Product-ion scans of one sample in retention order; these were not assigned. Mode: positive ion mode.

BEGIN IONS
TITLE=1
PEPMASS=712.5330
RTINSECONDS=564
184.072 8
262.252 15
280.264 4
455.248 4
516.475 4
710.514 8
710.600 9
712.532 100
END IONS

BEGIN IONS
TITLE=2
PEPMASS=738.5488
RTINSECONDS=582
184.074 7
260.238 2
284.812 1
300.292 2
313.275 2
343.223 2
560.510 1
599.502 1
735.498 1
736.526 1
736.615 3
738.549 100
END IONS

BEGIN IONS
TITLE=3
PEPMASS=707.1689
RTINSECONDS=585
107.967 3
184.075 22
200.951 5
242.848 4
284.809 3
358.073 4
707.169 100
END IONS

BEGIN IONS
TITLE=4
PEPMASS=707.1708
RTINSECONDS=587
176.067 4
184.074 9
200.952 3
216.924 5
223.061 3
299.071 3
373.100 3
704.540 3
705.506 3
707.167 100
END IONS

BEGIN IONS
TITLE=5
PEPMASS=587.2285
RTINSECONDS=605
80.948 5
90.977 6
158.964 7
200.952 6
216.924 14
226.948 9
264.271 5
483.220 7
484.222 7
486.237 6
497.195 5
511.207 12
513.231 6
518.452 8
527.219 9
528.215 7
529.221 6
540.173 5
543.237 12
545.250 10
555.203 16
556.202 5
557.213 9
558.019 10
559.228 6
585.445 7
587.228 100
END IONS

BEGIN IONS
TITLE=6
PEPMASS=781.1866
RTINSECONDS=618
216.924 12
223.066 6
226.952 7
300.059 4
355.070 8
356.077 3
357.071 6
371.095 4
781.190 100
END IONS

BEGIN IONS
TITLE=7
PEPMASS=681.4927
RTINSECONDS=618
80.949 7
158.965 8
184.888 4
206.895 4
216.922 14
226.954 5
678.373 5
681.490 100
END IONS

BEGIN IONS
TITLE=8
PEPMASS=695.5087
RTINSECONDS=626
90.976 5
158.965 7
216.923 10
226.951 12
352.801 3
556.402 5
581.418 17
582.416 4
693.383 5
693.566 3
695.507 100
END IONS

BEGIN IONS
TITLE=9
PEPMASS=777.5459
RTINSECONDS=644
90.978 2
158.965 2
200.955 3
206.894 2
209.079 1
216.921 2
218.922 2
226.952 5
337.274 1
497.305 8
498.316 2
521.310 15
522.310 4
709.518 6
710.526 4
777.548 100
END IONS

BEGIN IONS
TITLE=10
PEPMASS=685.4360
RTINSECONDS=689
685.435 100
END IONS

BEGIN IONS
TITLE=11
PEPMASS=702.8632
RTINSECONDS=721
90.977 8
158.964 24
226.952 100
294.940 5
362.926 18
END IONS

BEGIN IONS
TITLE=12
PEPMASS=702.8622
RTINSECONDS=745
90.977 7
158.964 22
226.952 100
227.955 5
294.940 6
362.926 17
430.913 8
END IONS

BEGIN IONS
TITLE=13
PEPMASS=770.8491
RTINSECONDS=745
158.964 16
226.952 100
294.939 6
362.927 27
430.913 16
END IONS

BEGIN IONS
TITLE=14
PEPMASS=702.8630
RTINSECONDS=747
90.976 7
158.964 25
226.952 100
294.940 5
362.926 14
430.914 6
END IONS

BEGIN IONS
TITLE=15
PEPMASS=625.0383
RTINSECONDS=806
477.989 4
540.006 11
622.029 100
623.032 18
END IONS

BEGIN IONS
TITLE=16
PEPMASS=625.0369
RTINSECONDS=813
477.990 4
540.006 11
622.029 100
623.031 17
END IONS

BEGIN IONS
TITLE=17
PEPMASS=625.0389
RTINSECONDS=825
477.990 4
540.006 11
622.029 100
623.032 18
END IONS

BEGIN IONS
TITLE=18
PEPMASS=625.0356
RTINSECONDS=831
477.989 4
540.007 12
558.018 4
622.029 100
623.032 18
END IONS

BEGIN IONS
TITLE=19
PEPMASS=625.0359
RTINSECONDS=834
477.990 5
540.007 12
622.029 100
623.031 18
END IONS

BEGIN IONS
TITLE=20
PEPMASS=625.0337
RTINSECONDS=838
477.989 5
540.007 12
622.029 100
623.031 17
END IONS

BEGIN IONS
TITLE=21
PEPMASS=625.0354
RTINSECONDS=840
477.990 4
540.006 12
622.029 100
623.032 18
END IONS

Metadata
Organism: Kyphosus
Instrument: maXis
Study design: Untargeted LC-MS/MS of digesta from gut subsections of Kyphosus fish (stomach, midgut, hindgut, pyloric caeca) to describe how gut metabolomes change along the gastrointestinal tract. The design is observational, with five fish sampled at several gut positions, paired with 16S microbiota profiling.
Sample: extract: 50% MeOH/H2O; gut section: midgut 3; method: polar C18, ESI positive, DDA, maXis HD; material: gut digesta
Title: Fishgut Samples from Kona June 2019
